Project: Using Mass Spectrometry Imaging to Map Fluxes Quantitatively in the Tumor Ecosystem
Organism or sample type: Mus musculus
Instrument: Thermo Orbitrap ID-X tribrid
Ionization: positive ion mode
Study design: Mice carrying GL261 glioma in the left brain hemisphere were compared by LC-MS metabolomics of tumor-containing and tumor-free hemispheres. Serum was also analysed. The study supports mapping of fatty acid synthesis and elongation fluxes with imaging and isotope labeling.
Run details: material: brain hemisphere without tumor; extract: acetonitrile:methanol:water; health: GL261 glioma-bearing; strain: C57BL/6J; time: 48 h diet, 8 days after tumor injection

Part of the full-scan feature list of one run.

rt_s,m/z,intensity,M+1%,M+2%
698,83.060,6.9e3,-,-
698,100.076,6.3e3,-,-
698,132.102,5.6e3,-,-
698,184.073,5.1e3,-,-
698,156.077,5.0e3,-,-
698,159.061,4.7e3,-,-
698,125.071,4.4e3,-,-
698,95.060,3.8e3,-,-
698,206.154,3.4e3,-,-
698,198.149,3.2e3,-,-
698,90.055,3.2e3,-,-
698,142.086,2.9e3,-,-
698,376.921,2.7e3,-,-
700,74.096,5.5e4,-,-
700,158.154,6.3e3,-,-
700,89.060,6.0e3,-,-
700,191.091,5.8e3,-,-
700,128.071,4.1e3,-,-
700,148.060,3.9e3,-,-
700,656.775,3.7e3,-,-
700,84.044,3.1e3,-,-
702,352.928,3.8e4,-,-
702,79.041,1.3e4,-,-
702,236.934,8.0e3,-,-
702,141.051,7.1e3,-,-
702,494.851,5.7e3,-,-
702,374.909,5.5e3,-,-
702,105.070,3.0e3,-,-
704,173.477,1.2e4,-,-
704,137.060,9.4e3,-,-
704,190.107,8.9e3,-,-
704,93.040,5.7e3,-,-
704,99.055,4.1e3,-,-
704,456.853,3.4e3,-,-
704,120.081,2.6e3,-,-
706,105.045,9.8e3,-,-
706,112.050,8.9e3,-,-
706,104.037,7.7e3,-,-
706,116.071,6.2e3,-,-
706,88.076,5.7e3,-,-
706,113.107,5.0e3,-,-
706,86.096,4.8e3,-,-
706,137.046,4.0e3,-,-
706,235.913,4.0e3,-,-
706,130.050,3.6e3,-,-
707,145.134,1.3e4,-,-
707,139.123,7.0e3,-,-
707,116.002,3.9e3,-,-
707,104.107,3.0e3,-,-
707,529.903,2.5e3,-,-
711,177.975,1.0e4,-,-
711,137.060,9.1e3,-,-
711,100.076,6.4e3,-,-
711,772.773,6.0e3,-,-
711,125.107,4.0e3,-,-
711,152.057,3.9e3,-,-
711,204.089,2.9e3,-,-
711,397.993,2.5e3,-,-
713,90.091,1.4e4,-,-
713,130.159,1.1e4,-,-
713,114.091,7.4e3,-,-
713,141.051,6.7e3,-,-
713,123.040,5.7e3,-,-
713,115.087,5.6e3,-,-
713,88.076,5.3e3,-,-
713,95.060,4.7e3,-,-
713,163.133,4.1e3,-,-
713,134.012,3.3e3,-,-
713,90.055,2.7e3,-,-
713,129.066,2.7e3,-,-
713,111.080,2.6e3,-,-
715,123.964,1.5e4,-,-
715,139.018,5.5e3,-,-
715,126.055,3.7e3,-,-
717,89.060,5.0e3,-,-
717,105.954,4.1e3,-,-
717,97.991,3.2e3,-,-
717,128.953,2.7e3,-,-
717,200.957,2.6e3,-,-
719,116.071,5.7e3,-,-
719,236.934,5.4e3,-,-
719,93.045,5.0e3,-,-
719,170.117,4.2e3,-,-
721,81.045,4.0e4,-,-
721,160.076,3.1e4,-,-
721,130.159,1.4e4,-,-
721,83.060,6.8e3,-,-
721,103.075,5.8e3,-,-
721,116.002,4.4e3,-,-
721,91.054,3.7e3,-,-
721,177.102,2.8e3,-,-
725,93.040,6.0e3,-,-
725,89.060,4.8e3,-,-
725,123.080,3.8e3,-,-
727,146.980,7.0e4,-,-
727,74.096,6.5e4,5,-
727,79.042,4.2e4,-,-
727,145.134,1.3e4,-,-
727,112.051,1.1e4,-,-
727,146.978,9.9e3,-,-
727,103.956,9.6e3,-,-
727,114.091,8.2e3,-,-
727,162.009,7.8e3,-,-
727,175.119,4.8e3,-,-
727,202.924,4.7e3,-,-
727,236.909,3.5e3,-,-
727,159.061,3.5e3,-,-
727,553.846,2.9e3,-,-
729,121.966,3.9e4,-,-
729,104.037,7.4e3,-,-
729,206.154,5.2e3,-,-
731,258.920,1.4e4,-,-
731,139.123,7.1e3,-,-
731,145.985,6.0e3,-,-
731,214.927,6.0e3,-,-
731,86.060,5.8e3,-,-
731,273.955,5.3e3,-,-
733,235.913,7.5e3,-,-
733,100.076,6.5e3,-,-
733,188.070,5.9e3,-,-
733,96.044,4.8e3,-,-
733,115.087,4.8e3,-,-
733,177.102,3.4e3,-,-
733,614.807,2.8e3,-,-
735,212.092,6.3e4,-,-
735,352.928,3.5e4,-,-
735,190.107,9.8e3,-,-
735,270.148,7.6e3,-,-
735,236.934,7.2e3,-,-
735,374.909,5.5e3,-,-
735,164.007,4.3e3,-,-
735,130.966,3.9e3,-,-
735,130.050,3.1e3,-,-
735,290.269,2.6e3,-,-
735,471.885,2.6e3,-,-
737,121.086,9.6e3,-,-
737,233.915,8.0e3,-,-
737,98.060,3.1e3,-,-
737,190.067,2.6e3,-,-
739,146.980,7.5e4,4,-
739,79.042,4.0e4,-,-
739,81.045,3.8e4,-,-
739,178.975,1.3e4,-,-
739,158.154,8.2e3,-,-
739,89.060,6.6e3,-,-
739,93.040,5.6e3,-,-
739,86.096,4.3e3,-,-
739,125.071,4.3e3,-,-
739,170.117,3.9e3,-,-
739,412.864,3.8e3,-,-
739,78.009,3.2e3,-,-
741,105.045,7.4e3,-,-
741,191.091,7.3e3,-,-
741,113.107,7.0e3,-,-
741,95.060,6.3e3,-,-
741,86.060,6.2e3,-,-
741,113.071,4.6e3,-,-
741,111.055,4.5e3,-,-
741,118.065,4.2e3,-,-
741,111.091,3.7e3,-,-
741,84.044,3.6e3,-,-
741,130.966,3.4e3,-,-
741,284.197,3.0e3,-,-
743,131.118,7.9e3,-,-
743,199.180,5.2e3,-,-
743,105.055,3.7e3,-,-
743,566.846,3.5e3,-,-
743,125.107,3.4e3,-,-
743,355.954,2.9e3,-,-
743,120.065,2.8e3,-,-
743,132.965,2.8e3,-,-
745,80.049,1.1e4,-,-
745,103.956,7.4e3,-,-
745,114.091,7.1e3,-,-
745,83.060,6.7e3,-,-
745,88.076,6.6e3,-,-
745,116.002,4.8e3,-,-
745,123.080,4.3e3,-,-
745,159.061,4.1e3,-,-
745,93.045,3.9e3,-,-
745,155.070,3.5e3,-,-
745,186.076,2.9e3,-,-
745,365.207,2.6e3,-,-
747,132.077,9.6e3,-,-
747,104.107,6.1e3,-,-
747,116.071,5.9e3,-,-
747,188.070,5.7e3,-,-
747,100.024,5.4e3,-,-
747,95.060,5.3e3,-,-
747,130.086,4.9e3,-,-
747,118.086,4.6e3,-,-
747,110.060,4.2e3,-,-
747,195.123,4.2e3,-,-
747,162.009,4.1e3,-,-
747,200.128,2.5e3,-,-
749,352.928,3.1e4,-,-
749,122.095,1.7e4,-,-
749,236.934,7.5e3,-,-
749,170.117,4.7e3,-,-
749,137.060,4.7e3,-,-
749,116.143,4.7e3,-,-
749,90.055,2.9e3,-,-
749,182.077,2.7e3,-,-
749,146.081,2.7e3,-,-
750,89.060,6.0e3,-,-
750,84.044,3.9e3,-,-
750,152.057,3.4e3,-,-
752,74.096,7.1e4,-,-
752,276.930,2.3e4,-,-
752,173.478,1.2e4,-,-
752,112.051,1.1e4,-,-
752,190.107,1.0e4,-,-
752,100.076,8.9e3,-,-
752,552.857,8.3e3,-,-
752,114.091,8.3e3,-,-
752,393.920,7.2e3,-,-
752,86.060,7.0e3,-,-
752,105.045,6.9e3,-,-
752,93.040,6.1e3,-,-
752,72.081,6.0e3,-,-
752,184.073,4.8e3,-,-
752,105.055,4.6e3,-,-
752,171.149,4.5e3,-,-
752,102.055,4.4e3,-,-
752,118.065,3.7e3,-,-
752,352.922,3.6e3,-,-
752,166.086,3.5e3,-,-
752,114.055,3.5e3,-,-
752,128.953,3.4e3,-,-
752,169.086,3.0e3,-,-
752,115.123,2.7e3,-,-
752,189.123,2.6e3,-,-
754,171.113,5.0e4,-,-
754,194.085,4.4e4,7,-
754,87.044,1.7e4,-,-
754,80.049,1.0e4,-,-
754,132.102,7.2e3,-,-
754,123.100,6.0e3,-,-
754,130.966,5.2e3,-,-
754,202.924,4.9e3,-,-
754,139.018,4.7e3,-,-
754,276.196,4.3e3,-,-
754,126.055,4.2e3,-,-
754,96.044,4.1e3,-,-
754,147.113,3.9e3,-,-
754,154.061,2.8e3,-,-
756,177.975,1.1e4,-,-
756,103.956,6.6e3,-,-
756,91.054,4.8e3,-,-
756,390.891,3.6e3,-,-
756,129.066,3.1e3,-,-
756,156.102,2.6e3,-,-
756,103.131,2.5e3,-,-
758,84.044,3.2e3,-,-
758,193.133,3.2e3,-,-
760,104.071,2.6e4,-,-
760,190.107,1.2e4,-,-
760,131.118,9.5e3,-,-
760,100.076,7.3e3,-,-
760,226.180,7.3e3,-,-
760,152.071,5.7e3,-,-
760,86.096,5.6e3,-,-
760,144.066,5.1e3,-,-
760,69.033,4.6e3,-,-
760,317.015,4.5e3,-,-
760,130.050,4.5e3,-,-
760,203.139,3.9e3,-,-
760,120.081,3.1e3,-,-
760,149.023,3.0e3,-,-
760,277.926,2.6e3,-,-
762,112.051,1.1e4,-,-
762,116.071,7.0e3,-,-
762,104.069,6.6e3,-,-
762,194.082,6.4e3,-,-
762,574.839,5.9e3,-,-
762,105.055,5.4e3,-,-
762,95.060,4.7e3,-,-
762,159.061,4.3e3,-,-
762,202.228,2.7e3,-,-
764,376.893,1.3e4,-,-
764,80.049,8.8e3,-,-
764,141.051,8.5e3,-,-
764,172.116,5.5e3,-,-
764,97.991,4.0e3,-,-
766,259.966,1.5e4,-,-
766,163.133,4.4e3,-,-
766,155.070,4.4e3,-,-
766,100.024,4.1e3,-,-
766,84.081,3.2e3,-,-
766,374.894,3.1e3,-,-
766,476.853,2.5e3,-,-
768,239.139,4.2e4,15,-
768,173.477,1.2e4,-,-
768,191.091,1.0e4,-,-
768,157.029,6.4e3,-,-
768,83.060,5.7e3,-,-
768,173.081,5.7e3,-,-
768,151.061,3.9e3,-,-
768,130.086,3.8e3,-,-
768,69.033,3.1e3,-,-
768,159.061,3.0e3,-,-
770,123.040,5.2e3,-,-
770,168.069,3.2e3,-,-
770,166.086,3.1e3,-,-
772,398.875,8.4e3,-,-
772,213.095,8.1e3,-,-
772,171.110,7.7e3,-,-
772,81.044,6.9e3,-,-
772,239.135,4.7e3,-,-
772,113.107,3.7e3,-,-
772,434.855,3.0e3,-,-
772,75.055,2.6e3,-,-
772,214.144,2.6e3,-,-
772,196.080,2.6e3,-,-
772,172.097,2.5e3,-,-
774,277.977,3.9e4,-,-
774,220.932,1.2e4,-,-
774,396.887,9.5e3,-,-
774,748.827,8.4e3,-,-
774,618.790,5.9e3,-,-
774,139.123,5.5e3,-,-
774,214.099,4.8e3,-,-
774,130.966,4.4e3,-,-
774,139.018,3.9e3,-,-
774,130.086,3.4e3,-,-
774,214.087,3.0e3,-,-
774,199.956,2.5e3,-,-
776,572.863,2.4e4,-,-
776,438.855,1.9e4,-,-
776,596.809,1.2e4,-,-
776,80.049,8.7e3,-,-
776,103.956,6.9e3,-,-
776,794.755,4.1e3,-,-
776,172.116,3.8e3,-,-
776,193.134,3.6e3,-,-
776,498.822,3.6e3,-,-
776,258.891,3.5e3,-,-
776,159.061,3.2e3,-,-
776,161.050,3.2e3,-,-
776,329.182,3.0e3,-,-
778,146.980,6.2e4,-,-
778,396.899,6.2e4,-,-
778,128.953,4.0e4,-,-
778,594.845,2.1e4,-,-
778,235.966,1.4e4,-,-
778,130.159,1.3e4,-,-
778,298.912,1.1e4,-,-
778,236.950,1.1e4,-,-
778,280.902,1.1e4,-,-
778,420.857,8.8e3,-,-
778,131.118,7.7e3,-,-
778,478.848,5.8e3,-,-
778,792.791,4.8e3,-,-
778,105.055,4.7e3,-,-
778,418.868,4.6e3,-,-
778,83.060,4.4e3,-,-
778,816.735,4.3e3,-,-
778,538.815,4.1e3,-,-
778,280.873,4.0e3,-,-
778,91.054,3.8e3,-,-
778,195.088,3.6e3,-,-
778,159.113,3.5e3,-,-
778,636.801,3.4e3,-,-
778,194.117,3.3e3,-,-
778,596.821,2.9e3,-,-
778,69.033,2.8e3,-,-
778,74.060,2.7e3,-,-
778,434.846,2.6e3,-,-
780,418.881,4.9e4,-,-
780,440.863,3.9e4,-,-
780,92.036,2.2e4,-,-
780,616.827,1.5e4,-,-
780,90.091,1.4e4,-,-
780,121.086,1.1e4,-,-
780,660.791,1.0e4,-,-
780,638.809,9.0e3,-,-
780,302.884,8.4e3,-,-
780,540.823,8.1e3,-,-
780,100.076,7.7e3,-,-
780,320.895,7.6e3,-,-
780,460.837,6.7e3,-,-
780,500.830,6.6e3,-,-
780,103.075,6.2e3,-,-
780,342.876,5.2e3,-,-
780,264.893,4.8e3,-,-
780,99.055,4.7e3,-,-
780,279.960,4.3e3,-,-
780,518.841,3.5e3,-,-
780,152.082,3.0e3,-,-
780,164.067,2.9e3,-,-
782,462.845,2.8e4,-,-
782,682.773,8.1e3,-,-
782,114.091,7.8e3,-,-
782,72.081,6.7e3,-,-
782,324.866,5.6e3,-,-
782,562.804,4.5e3,-,-
782,123.100,4.4e3,-,-
782,152.071,4.3e3,-,-
782,102.055,4.0e3,-,-
782,382.869,3.7e3,-,-
